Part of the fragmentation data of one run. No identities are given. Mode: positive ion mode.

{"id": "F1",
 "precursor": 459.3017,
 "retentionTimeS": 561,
 "masses": [347.176, 291.113, 235.051, 348.180, 292.119, 236.055, 147.116, 403.238, 95.046, 349.179],
 "heights": [999, 805, 664, 189, 183, 93, 86, 84, 37, 33]}

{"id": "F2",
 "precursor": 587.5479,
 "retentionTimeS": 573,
 "masses": [587.547, 558.020, 184.888],
 "heights": [999, 39, 20]}

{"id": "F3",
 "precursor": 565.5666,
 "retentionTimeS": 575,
 "masses": [310.310, 282.278, 327.337, 299.306, 311.315, 281.293, 283.282, 309.325, 565.569, 300.310],
 "heights": [999, 976, 234, 214, 191, 185, 145, 137, 83, 49]}

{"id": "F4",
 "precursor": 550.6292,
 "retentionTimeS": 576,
 "masses": [550.628, 298.348, 236.945, 299.348, 184.892, 548.629, 282.279],
 "heights": [999, 37, 13, 11, 10, 8, 7]}

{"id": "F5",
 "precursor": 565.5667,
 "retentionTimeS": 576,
 "masses": [310.310, 282.277, 299.304, 327.336, 311.311, 283.282, 281.295, 309.324, 565.569, 300.307],
 "heights": [999, 975, 289, 206, 203, 177, 159, 110, 97, 65]}

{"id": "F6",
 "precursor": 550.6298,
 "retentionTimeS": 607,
 "masses": [550.629, 298.346, 178.898, 494.009, 236.944, 296.334],
 "heights": [999, 17, 12, 11, 9, 7]}

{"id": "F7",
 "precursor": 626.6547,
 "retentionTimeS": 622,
 "masses": [623.033, 624.033, 541.009, 625.037, 559.023, 542.016, 456.990, 190.900, 414.978, 476.997],
 "heights": [999, 596, 146, 93, 68, 66, 52, 46, 41, 41]}

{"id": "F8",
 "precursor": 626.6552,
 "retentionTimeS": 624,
 "masses": [623.033, 624.034, 541.007, 542.011, 625.040, 559.016, 478.993, 190.900, 540.008, 477.992],
 "heights": [999, 702, 173, 78, 77, 76, 56, 44, 43, 43]}

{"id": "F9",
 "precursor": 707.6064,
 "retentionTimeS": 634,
 "masses": [707.606, 190.902, 705.583],
 "heights": [999, 40, 13]}

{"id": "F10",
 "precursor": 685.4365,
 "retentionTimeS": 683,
 "masses": [685.437, 158.961, 216.922],
 "heights": [999, 21, 8]}

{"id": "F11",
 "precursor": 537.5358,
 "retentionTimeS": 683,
 "masses": [282.279, 299.305, 283.282, 281.294, 318.788, 426.802, 537.537, 381.803, 336.801, 300.307],
 "heights": [999, 235, 198, 164, 89, 70, 53, 49, 47, 45]}

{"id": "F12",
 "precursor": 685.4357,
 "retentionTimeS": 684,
 "masses": [685.436, 158.962, 90.973, 218.920],
 "heights": [999, 24, 8, 7]}

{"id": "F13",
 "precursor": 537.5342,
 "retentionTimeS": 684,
 "masses": [282.278, 299.305, 283.279, 281.294, 318.787, 300.309, 426.796, 381.802, 336.803, 453.782],
 "heights": [999, 198, 156, 125, 100, 73, 71, 60, 59, 53]}

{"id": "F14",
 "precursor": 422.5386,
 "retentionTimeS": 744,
 "masses": [130.999, 149.010, 98.973, 112.990, 413.977, 289.940, 167.020, 291.934, 351.958, 377.016],
 "heights": [999, 452, 151, 124, 95, 92, 79, 73, 58, 54]}

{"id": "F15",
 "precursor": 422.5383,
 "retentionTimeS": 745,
 "masses": [131.000, 149.010, 112.989, 393.970, 415.972, 98.974, 291.930, 413.975, 167.023, 289.941],
 "heights": [999, 473, 174, 142, 96, 88, 87, 82, 79, 68]}

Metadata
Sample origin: Mus musculus
Mass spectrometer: maXis
Study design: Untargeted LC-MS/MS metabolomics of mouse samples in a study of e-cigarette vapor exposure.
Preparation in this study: Standard methanol extraction; Bruker maXis Impact, C18 reversed-phase UHPLC, positive-mode LC-MS/MS, 12 min gradient, 5 uL injection.
Run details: extract: methanol; method: C18 reversed-phase UHPLC, positive mode, maXis Impact
Data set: SEED - - E-cig
MassIVE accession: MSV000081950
